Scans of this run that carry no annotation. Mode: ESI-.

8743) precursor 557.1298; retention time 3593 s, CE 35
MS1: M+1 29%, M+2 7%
LARGE, over 50%: [513.0716]
MEDIUM, 10 to 50%: [514.2169]

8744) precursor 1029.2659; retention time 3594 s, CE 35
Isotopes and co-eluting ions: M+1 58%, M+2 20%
LARGE, over 50%: [985.0823]

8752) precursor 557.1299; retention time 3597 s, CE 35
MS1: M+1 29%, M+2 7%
LARGE, over 50%: [513.1376]

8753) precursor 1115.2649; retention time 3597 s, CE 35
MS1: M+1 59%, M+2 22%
LARGE, over 50%: [1027.1106]
MEDIUM, 10 to 50%: [1071.0931]

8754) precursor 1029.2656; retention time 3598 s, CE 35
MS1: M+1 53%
LARGE, over 50%: [985.0867]

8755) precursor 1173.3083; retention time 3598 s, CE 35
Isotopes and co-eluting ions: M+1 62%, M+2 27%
LARGE, over 50%: [1129.1561]

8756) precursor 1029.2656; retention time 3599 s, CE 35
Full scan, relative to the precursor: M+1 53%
LARGE, over 50%: [986.1582]
MEDIUM, 10 to 50%: [985.3457]

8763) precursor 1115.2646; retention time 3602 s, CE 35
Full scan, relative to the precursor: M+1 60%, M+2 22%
LARGE, over 50%: [1028.2317]
MEDIUM, 10 to 50%: [1027.3125 1030.0807 1071.9585]
SMALL, up to 10%: [1070.9907]

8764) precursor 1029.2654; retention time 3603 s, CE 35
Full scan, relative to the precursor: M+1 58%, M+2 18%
LARGE, over 50%: [985.1058]

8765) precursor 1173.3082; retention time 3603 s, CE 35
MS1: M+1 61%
LARGE, over 50%: [1130.1006]

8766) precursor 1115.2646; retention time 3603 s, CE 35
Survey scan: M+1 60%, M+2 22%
LARGE, over 50%: [1029.1552]
MEDIUM, 10 to 50%: [1072.8818]
SMALL, up to 10%: [1028.4474 1030.9683]

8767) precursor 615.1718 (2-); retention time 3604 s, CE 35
LARGE, over 50%: [469.1929 471.0774]
MEDIUM, 10 to 50%: [307.1835 325.2120 427.2188 451.1393 509.3487 513.0989 543.1850 553.1864 584.3311 761.0239]
SMALL, up to 10%: [529.0877 571.2537]

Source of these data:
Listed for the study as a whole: Petroselinum crispum, blank sample
Acquired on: LTQ-FT (Thermo Fisher Scientific)
This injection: organism: Petroselinum crispum; cultivar: Paramount; treatment: greenhouse grown, 15N labeled; tissue: shoot
Data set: LC-MS analysis of parsley
